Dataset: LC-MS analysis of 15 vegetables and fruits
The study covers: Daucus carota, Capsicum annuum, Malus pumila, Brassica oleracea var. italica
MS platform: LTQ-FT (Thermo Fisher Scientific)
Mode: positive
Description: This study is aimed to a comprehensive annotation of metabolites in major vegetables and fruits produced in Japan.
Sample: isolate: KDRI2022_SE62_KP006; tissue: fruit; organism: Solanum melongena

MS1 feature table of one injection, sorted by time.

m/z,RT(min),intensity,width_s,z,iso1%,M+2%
434.275,97.74,3.6e4,27,-,-,-
790.592,97.74,2.8e4,27,1,39,-
259.154,97.74,2.3e4,23,-,-,-
612.644,97.74,2.0e4,85,-,-,-
273.097,97.74,2.0e4,19,-,-,-
781.527,97.74,1.5e4,23,-,-,-
448.290,97.74,1.3e4,23,-,-,-
600.467,97.83,1.7e4,59,-,-,-
976.561,97.83,1.3e4,140,1,55,-
967.416,97.83,1.2e4,79,-,-,-
675.747,97.90,2.7e4,32,-,-,-
607.457,97.96,1.5e4,33,-,-,-
663.407,98.05,1.5e4,31,-,-,-
648.445,98.05,1.1e4,50,-,-,-
753.477,98.12,8.4e4,26,1,42,16
715.521,98.12,6.7e4,26,1,38,18
746.562,98.12,3.7e4,32,1,41,-
737.501,98.12,2.7e4,26,-,-,-
668.473,98.12,1.3e4,90,-,-,-
748.640,98.20,1.8e4,133,-,-,-
556.445,98.20,1.3e4,54,-,-,-
467.336,98.26,1.1e5,35,1,32,-
489.319,98.26,7.1e4,30,1,29,-
324.289,98.26,6.6e4,26,1,25,-
307.227,98.26,5.0e4,26,1,21,-
277.216,98.26,3.3e4,30,-,-,-
512.390,98.26,2.8e4,30,1,28,-
275.200,98.26,2.4e4,30,-,-,-
537.390,98.26,2.3e4,26,-,-,-
505.293,98.34,1.3e5,30,-,-,-
433.332,98.34,2.3e4,21,-,-,-
747.086,98.34,2.0e4,419,-,-,-
964.817,98.34,1.7e4,39,-,-,-
409.275,98.34,1.5e4,21,-,-,-
656.463,98.43,2.8e4,47,1,38,-
654.585,98.43,1.2e4,59,-,-,-
709.450,98.48,1.2e5,25,1,40,16
671.495,98.48,1.0e5,30,1,36,-
489.227,98.48,6.8e4,25,1,38,-
520.271,98.48,5.5e4,25,1,34,-
702.537,98.48,5.5e4,34,1,49,-
693.474,98.48,3.3e4,25,1,38,-
573.293,98.48,1.7e4,20,-,-,-
534.288,98.48,1.5e4,21,-,-,-
583.398,98.48,1.4e4,29,-,-,-
716.555,98.48,1.3e4,20,-,-,-
594.159,98.55,2.1e4,212,-,-,-
577.126,98.55,1.4e4,173,1,47,-
642.493,98.61,7.1e4,46,1,42,-
655.515,98.68,2.4e4,33,-,-,-
573.452,98.68,1.4e4,36,-,-,-
546.597,98.68,1.4e4,220,-,-,-
677.410,98.68,1.3e4,95,-,-,-
595.156,98.76,1.7e4,186,-,-,-
627.468,98.83,1.3e5,30,1,36,-
658.512,98.83,8.2e4,30,1,37,-
622.470,98.83,7.6e4,46,-,-,-
613.183,98.83,4.9e4,232,-,-,-
649.449,98.83,4.0e4,26,-,-,-
663.418,98.83,3.1e4,38,-,-,-
621.441,98.83,2.6e4,18,-,-,-
1124.104,98.83,1.2e4,38,-,-,-
659.393,98.91,6.1e4,52,1,40,-
636.500,98.91,2.1e4,39,-,-,-
647.460,98.91,1.7e4,16,-,-,-
570.425,98.91,1.5e4,21,-,-,-
654.426,98.91,1.3e4,47,1,56,-
593.158,99.03,3.5e4,220,-,-,-
618.438,99.03,2.4e4,25,-,-,-
443.300,99.03,2.3e4,25,-,-,-
639.363,99.03,1.7e4,43,1,43,-
1087.761,99.03,1.3e4,22,-,-,-
632.456,99.11,1.7e4,17,-,-,-
953.257,99.11,1.2e4,141,-,-,-
653.488,99.19,2.9e4,43,-,-,-
613.773,99.19,1.4e4,34,-,-,-
1102.753,99.19,1.4e4,47,1,50,-
583.442,99.25,1.4e5,31,1,30,-
621.398,99.25,1.3e5,27,-,-,-
661.408,99.25,1.1e5,32,1,41,-
614.485,99.25,8.8e4,31,1,35,-
605.441,99.25,8.4e4,27,1,40,-
654.504,99.25,6.5e4,27,1,35,-
656.466,99.25,2.6e4,32,1,40,-
520.280,99.25,1.4e4,90,-,-,-
445.120,99.32,3.5e4,32,1,47,-
1104.770,99.32,3.2e4,17,1,71,-
646.442,99.32,2.3e4,31,-,-,-
371.100,99.32,1.3e4,37,-,-,-
293.247,99.39,7.2e4,27,1,17,-
963.643,99.48,1.4e5,85,1,58,17
500.359,99.48,1.7e4,38,-,-,-
521.288,99.48,1.3e4,28,-,-,-
539.416,99.56,1.3e5,28,1,31,-
570.459,99.56,8.4e4,33,1,30,-
514.375,99.56,5.6e4,43,1,29,-
560.302,99.56,4.6e4,86,1,27,-
577.372,99.64,1.1e5,28,1,28,-
409.295,99.64,5.6e4,18,1,24,-
561.397,99.64,3.8e4,24,-,-,-
528.391,99.64,3.2e4,38,-,-,-
426.323,99.64,1.4e4,29,-,-,-
282.279,99.72,1.2e5,124,1,19,-
497.346,99.72,2.4e4,28,-,-,-
654.434,99.72,1.7e4,28,-,-,-
613.689,99.72,1.3e4,55,-,-,-
654.517,99.80,2.0e4,18,-,-,-
341.305,99.80,1.8e4,81,-,-,-
355.070,99.80,1.2e4,179,-,-,-
953.261,99.80,1.2e4,23,-,-,-
291.195,99.87,1.2e4,56,-,-,-
526.432,99.95,8.7e4,28,1,34,-
533.346,99.95,7.4e4,32,-,-,-
569.420,99.95,7.1e4,32,-,-,-
636.503,99.95,2.7e4,28,-,-,-
1086.764,99.95,2.5e4,69,-,-,-
540.450,99.95,1.7e4,19,-,-,-
355.284,100.03,1.2e5,23,1,21,-
961.843,100.03,7.1e4,19,1,70,39
337.274,100.03,6.4e4,23,-,-,-
588.435,100.03,3.8e4,63,-,-,-
627.424,100.03,2.8e4,37,-,-,-
517.371,100.03,2.4e4,18,-,-,-
498.379,100.11,2.9e4,32,-,-,-
661.408,100.19,1.1e5,18,1,39,14
654.502,100.19,8.6e4,14,-,-,-
605.442,100.19,7.3e4,21,1,34,-
645.440,100.19,4.8e4,28,-,-,-
310.311,100.19,2.4e4,103,-,-,-
631.114,100.19,2.3e4,156,1,65,53
658.508,100.19,2.2e4,28,-,-,-
359.328,100.19,2.2e4,18,-,-,-
480.356,100.19,1.9e4,23,-,-,-
366.240,100.19,1.5e4,26,-,-,-
451.363,100.26,1.4e5,21,-,-,-
328.285,100.26,1.3e5,40,1,23,-
482.405,100.26,9.6e4,21,1,25,-
489.319,100.26,8.8e4,21,-,-,-
652.484,100.26,4.9e4,18,-,-,-
465.320,100.26,2.9e4,21,-,-,-
635.473,100.26,1.8e4,18,-,-,-
702.535,100.33,2.7e4,46,-,-,-
198.185,100.33,2.0e4,200,-,-,-
688.467,100.33,1.8e4,25,-,-,-
476.279,100.33,1.5e4,68,-,-,-
500.359,100.33,1.5e4,24,-,-,-
424.363,100.39,1.3e5,15,-,-,-
407.336,100.39,1.2e5,15,-,-,-
438.379,100.39,8.8e4,15,1,25,-
409.295,100.39,6.8e4,24,-,-,-
514.375,100.39,6.5e4,26,1,47,-
295.227,100.39,6.0e4,30,-,-,-
445.292,100.39,3.4e4,21,-,-,-
249.206,100.39,2.9e4,79,-,-,-
689.469,100.39,1.4e4,26,-,-,-
670.703,100.39,1.4e4,56,-,-,-
536.316,100.39,1.2e4,35,-,-,-
640.563,100.45,1.3e5,23,1,55,-
951.842,100.45,1.3e5,17,1,73,-
624.200,100.45,1.1e5,163,1,60,48
653.579,100.45,1.0e5,17,1,57,-
1250.153,100.45,7.7e4,14,1,113,64
657.567,100.45,7.5e4,17,-,-,-
585.415,100.45,6.4e4,45,-,-,-
345.282,100.45,4.8e4,52,-,-,-
614.739,100.45,4.6e4,78,-,-,-
279.232,100.45,3.9e4,17,1,22,-
747.084,100.45,3.6e4,59,-,-,-
954.875,100.45,3.6e4,32,-,-,-
309.242,100.45,3.5e4,14,-,-,-
671.961,100.45,3.4e4,156,-,-,-
964.821,100.45,3.4e4,47,-,-,-
349.272,100.45,3.3e4,17,-,-,-
277.216,100.45,3.3e4,21,-,-,-
449.326,100.45,3.0e4,11,-,-,-
656.466,100.45,3.0e4,37,1,49,-
663.413,100.45,2.9e4,14,-,-,-
619.420,100.45,2.8e4,45,-,-,-
962.239,100.45,2.5e4,34,-,-,-
967.419,100.45,2.4e4,66,-,-,-
614.182,100.45,2.4e4,197,-,-,-
372.329,100.45,1.8e4,25,-,-,-
652.421,100.45,1.8e4,16,-,-,-
691.487,100.45,1.7e4,40,-,-,-
391.284,100.45,1.7e4,135,-,-,-
847.071,100.45,1.6e4,34,-,-,-
953.251,100.45,1.5e4,35,1,74,-
343.267,100.45,1.5e4,48,-,-,-
667.506,100.45,1.3e4,81,-,-,-
239.212,100.45,1.2e4,85,-,-,-
363.311,100.51,1.2e5,16,1,22,-
394.352,100.51,7.2e4,16,-,-,-
380.337,100.51,7.0e4,18,-,-,-
673.219,100.51,5.4e4,98,-,-,-
657.376,100.51,4.8e4,75,-,-,-
654.446,100.51,4.7e4,15,1,54,-
679.548,100.51,4.0e4,12,-,-,-
367.264,100.51,4.0e4,14,-,-,-
612.644,100.51,3.2e4,166,-,-,-
610.563,100.51,2.6e4,78,-,-,-
674.478,100.51,2.5e4,94,-,-,-
788.567,100.51,1.9e4,16,-,-,-
607.455,100.51,1.7e4,14,-,-,-
553.429,100.51,1.7e4,73,-,-,-
275.200,100.51,1.6e4,46,-,-,-
628.191,100.51,1.4e4,55,-,-,-
707.483,100.51,1.1e4,22,-,-,-
641.382,100.57,8.6e4,66,1,39,-
625.411,100.57,4.6e4,31,1,44,-
790.595,100.57,2.3e4,14,-,-,-
1124.106,100.57,1.8e4,22,-,-,-
751.769,100.57,1.5e4,94,-,-,-
364.342,100.61,2.1e4,18,-,-,-
341.264,100.61,2.1e4,11,-,-,-
675.382,100.61,1.4e4,47,-,-,-
319.284,100.65,6.3e4,18,-,-,-
350.326,100.65,4.8e4,14,-,-,-
336.311,100.65,3.6e4,11,-,-,-
649.559,100.70,8.0e4,14,-,-,-
966.706,100.70,4.5e4,20,-,-,-
961.844,100.70,4.5e4,14,1,63,39
411.310,100.70,2.7e4,12,-,-,-
355.287,100.70,2.2e4,14,-,-,-
586.421,100.70,2.0e4,60,-,-,-
709.522,100.70,1.9e4,12,-,-,-
728.478,100.75,7.1e4,17,1,40,-
466.352,100.75,4.4e4,15,-,-,-
480.365,100.75,2.7e4,34,-,-,-
655.529,100.75,1.3e4,46,-,-,-
559.324,100.81,8.4e4,15,-,-,-
607.253,100.81,2.9e4,15,-,-,-
407.280,100.81,1.8e4,15,-,-,-
812.596,100.81,1.5e4,12,-,-,-
808.558,100.81,1.1e4,20,-,-,-
922.667,100.86,9.9e4,17,-,-,-
810.574,100.86,5.5e4,12,-,-,-
359.314,100.86,3.8e4,15,-,-,-
543.352,100.86,3.2e4,12,-,-,-
342.300,100.86,2.4e4,12,-,-,-
482.406,100.90,3.8e4,43,1,34,-
702.539,100.90,3.5e4,21,1,40,-
943.599,100.90,3.1e4,13,-,-,-
336.326,100.90,1.9e4,21,-,-,-
691.495,100.90,1.8e4,50,-,-,-
639.281,100.95,4.2e4,13,-,-,-
625.406,100.95,2.9e4,37,-,-,-
795.628,100.95,1.4e4,12,-,-,-
687.193,100.95,1.2e4,14,-,-,-
645.413,101.02,1.4e5,18,1,33,-
435.348,101.02,1.1e5,16,-,-,-
489.358,101.02,5.6e4,13,-,-,-
899.572,101.02,4.3e4,15,-,-,-
293.211,101.02,4.1e4,24,1,18,-
629.440,101.02,4.0e4,18,-,-,-
635.465,101.02,3.0e4,31,-,-,-
438.379,101.02,2.3e4,37,-,-,-
470.384,101.02,2.1e4,15,-,-,-
421.349,101.02,1.8e4,38,-,-,-
625.209,101.02,1.4e4,13,-,-,-
648.493,101.02,1.2e4,18,-,-,-
277.216,101.09,7.9e4,18,-,-,-
634.472,101.09,7.1e4,49,-,-,-
658.513,101.09,5.1e4,27,-,-,-
660.398,101.09,2.0e4,55,-,-,-
666.500,101.09,1.8e4,24,-,-,-
527.435,101.09,1.7e4,33,-,-,-
639.365,101.09,1.4e4,51,-,-,-
668.457,101.09,1.2e4,19,-,-,-
679.442,101.09,1.1e4,38,-,-,-
414.321,101.16,9.2e4,14,1,25,-
428.337,101.16,3.5e4,33,-,-,-
637.518,101.16,1.4e4,37,-,-,-
855.546,101.21,7.3e4,16,1,52,-
618.435,101.21,4.0e4,30,-,-,-
848.635,101.21,3.1e4,12,-,-,-
817.589,101.21,2.7e4,12,-,-,-
411.309,101.21,1.9e4,13,-,-,-
377.325,101.21,1.9e4,48,-,-,-
502.191,101.21,1.3e4,38,-,-,-
597.456,101.21,1.2e4,20,-,-,-
636.440,101.26,1.1e5,16,1,37,-
280.263,101.26,8.8e4,15,1,18,-
601.409,101.26,4.9e4,50,1,33,-
642.580,101.26,1.4e4,40,-,-,-
682.494,101.26,1.2e4,24,-,-,-
592.549,101.30,7.1e4,15,1,47,-
614.484,101.30,4.9e4,31,1,40,-
519.370,101.30,2.0e4,15,-,-,-
632.458,101.30,1.6e4,31,-,-,-
812.520,101.36,4.2e4,14,-,-,-
496.368,101.36,1.2e4,15,-,-,-
375.268,101.42,1.1e5,14,-,-,-
804.607,101.42,4.4e4,16,-,-,-
773.564,101.42,3.9e4,14,-,-,-
705.565,101.42,3.6e4,32,-,-,-
617.404,101.42,2.0e4,21,-,-,-
591.389,101.42,1.6e4,20,-,-,-
570.459,101.48,5.2e4,33,-,-,-
653.430,101.48,1.8e4,18,-,-,-
673.364,101.48,1.7e4,24,-,-,-
465.323,101.48,1.7e4,34,-,-,-
480.357,101.48,1.5e4,38,-,-,-
447.308,101.53,1.4e4,30,-,-,-
642.570,101.53,1.3e4,28,-,-,-
629.434,101.53,1.2e4,33,-,-,-
767.492,101.60,1.3e5,18,1,38,-
729.538,101.60,7.1e4,15,-,-,-
760.580,101.60,6.9e4,15,-,-,-
625.488,101.60,5.3e4,26,-,-,-
751.522,101.60,3.2e4,15,-,-,-
799.594,101.60,2.9e4,15,-,-,-
674.484,101.60,2.1e4,25,-,-,-
632.450,101.60,2.0e4,36,-,-,-
547.361,101.60,1.3e4,36,-,-,-
528.245,101.60,1.1e4,18,-,-,-
686.191,101.60,1.1e4,38,-,-,-
589.446,101.66,6.4e4,22,-,-,-
526.433,101.66,5.3e4,32,1,36,-
638.525,101.66,3.1e4,15,-,-,-
467.335,101.66,1.5e4,36,-,-,-
336.326,101.72,8.5e4,19,1,20,-
656.428,101.72,6.3e4,11,-,-,-
618.439,101.72,4.9e4,60,-,-,-
540.450,101.72,1.4e4,29,-,-,-
685.511,101.78,1.1e5,15,-,-,-
716.553,101.78,1.1e5,18,1,43,-
755.567,101.78,5.4e4,15,-,-,-
707.493,101.78,4.3e4,22,-,-,-
393.279,101.78,3.8e4,15,-,-,-
482.406,101.78,3.7e4,26,1,27,-
465.377,101.78,1.9e4,26,-,-,-
496.426,101.78,1.6e4,32,-,-,-
1252.175,101.85,2.1e4,32,-,-,-
628.430,101.85,1.7e4,26,-,-,-
519.368,101.85,1.6e4,15,-,-,-
694.502,101.85,1.6e4,26,-,-,-
706.578,101.85,1.4e4,25,-,-,-
355.305,101.85,1.1e4,36,-,-,-
365.269,101.90,3.1e4,22,-,-,-
654.434,101.90,2.4e4,22,-,-,-
693.507,101.90,2.0e4,50,-,-,-
642.579,101.90,1.7e4,18,-,-,-
711.539,101.96,6.9e4,14,-,-,-
663.463,101.96,5.8e4,18,-,-,-
300.290,101.96,2.1e4,14,-,-,-
954.856,102.02,1.9e4,59,-,-,-
337.236,102.02,1.7e4,18,-,-,-
643.397,102.08,1.2e5,64,1,52,-
667.508,102.08,8.1e4,17,1,54,-
681.527,102.08,2.6e4,13,-,-,-
637.490,102.14,8.0e4,47,-,-,-
451.342,102.14,7.7e4,17,1,29,-
619.439,102.14,6.0e4,17,-,-,-
650.513,102.14,3.7e4,36,-,-,-
656.429,102.14,3.2e4,13,-,-,-
639.444,102.14,1.4e4,13,-,-,-
1286.192,102.20,2.1e4,39,-,-,-
967.404,102.20,1.7e4,17,-,-,-
613.689,102.20,1.5e4,21,-,-,-
591.389,102.24,1.4e5,17,1,31,-
575.413,102.24,5.3e4,13,-,-,-
590.448,102.24,1.4e4,28,-,-,-
792.560,102.30,1.5e4,49,-,-,-
627.424,102.37,8.1e4,50,-,-,-
675.493,102.37,7.9e4,18,1,36,20
323.258,102.37,2.9e4,16,-,-,-
649.895,102.37,2.2e4,27,-,-,-
509.405,102.42,1.4e5,16,-,-,-
547.361,102.42,1.2e5,16,-,-,-
569.420,102.42,8.7e4,45,-,-,-
579.458,102.42,4.0e4,16,1,39,-
468.368,102.49,8.4e4,15,-,-,-
503.334,102.56,9.1e4,23,-,-,-
487.361,102.56,5.0e4,15,-,-,-
249.206,102.56,1.8e4,50,-,-,-
465.379,102.62,1.4e5,20,-,-,-
621.456,102.62,5.5e4,57,-,-,-
694.494,102.62,2.0e4,51,-,-,-
658.444,102.69,9.7e4,17,-,-,-
519.139,102.69,4.8e4,15,-,-,-
1286.171,102.69,4.6e4,29,1,99,53
657.567,102.69,3.6e4,26,1,37,-
964.827,102.69,3.3e4,78,-,-,-
585.417,102.69,2.9e4,23,-,-,-
459.308,102.69,2.8e4,18,-,-,-
673.475,102.69,2.3e4,45,-,-,-
601.404,102.69,2.3e4,29,-,-,-
670.717,102.69,1.8e4,37,-,-,-
428.338,102.69,1.7e4,68,-,-,-
562.070,102.69,1.6e4,39,-,-,-
847.057,102.69,1.6e4,45,-,-,-
698.608,102.69,1.4e4,17,-,-,-
603.426,102.74,1.2e5,39,-,-,-
638.453,102.74,1.0e5,23,1,45,-
421.351,102.74,9.7e4,14,-,-,-
352.321,102.74,9.6e4,18,1,19,-
438.379,102.74,7.3e4,20,-,-,-
505.292,102.74,7.0e4,10,-,-,-
677.019,102.74,6.7e4,207,-,-,-
498.380,102.74,6.7e4,16,-,-,-
